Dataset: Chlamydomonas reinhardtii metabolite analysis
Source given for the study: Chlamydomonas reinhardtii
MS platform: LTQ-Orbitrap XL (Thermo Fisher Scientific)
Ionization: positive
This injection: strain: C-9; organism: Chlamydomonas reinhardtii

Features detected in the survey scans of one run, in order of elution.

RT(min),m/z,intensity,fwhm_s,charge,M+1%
14.56,379.007,1.3e5,14,-,-
14.56,394.981,1.3e5,14,-,-
14.56,549.852,1.3e5,14,-,-
14.56,225.970,1.2e5,17,-,-
14.56,393.007,1.2e5,14,-,-
14.56,365.913,1.2e5,20,-,-
14.56,512.781,1.1e5,24,-,-
14.56,649.787,9.6e4,10,-,-
14.56,610.719,9.6e4,21,-,-
14.56,380.774,9.6e4,24,-,-
14.56,487.830,9.3e4,14,-,-
14.56,633.813,9.2e4,14,-,-
14.56,376.807,8.5e4,21,-,-
14.56,414.989,8.2e4,14,-,-
14.56,430.963,8.2e4,14,-,-
14.56,429.851,8.0e4,14,-,-
14.56,321.949,8.0e4,17,-,-
14.56,247.952,7.8e4,17,-,-
14.56,263.926,7.6e4,14,-,-
14.56,233.079,7.1e4,82,-,-
14.56,581.799,7.0e4,14,-,-
14.56,762.668,7.0e4,17,-,-
14.56,830.895,6.8e4,73,-,-
14.56,415.875,6.7e4,14,-,-
14.56,465.848,6.6e4,14,-,-
14.56,449.916,6.6e4,17,-,-
14.56,701.800,6.2e4,14,-,-
14.56,617.839,6.1e4,14,-,-
14.56,694.680,6.1e4,17,-,-
14.56,452.945,6.0e4,14,-,-
14.56,328.885,5.9e4,34,-,-
14.56,717.774,5.9e4,14,-,-
14.56,503.804,5.8e4,14,-,-
14.56,464.736,5.8e4,21,-,-
14.56,533.877,5.7e4,20,-,-
14.56,571.791,5.6e4,14,-,-
14.56,680.704,5.5e4,21,-,-
14.56,460.768,5.5e4,17,-,-
14.56,471.856,5.4e4,20,-,-
14.56,483.862,5.4e4,14,-,-
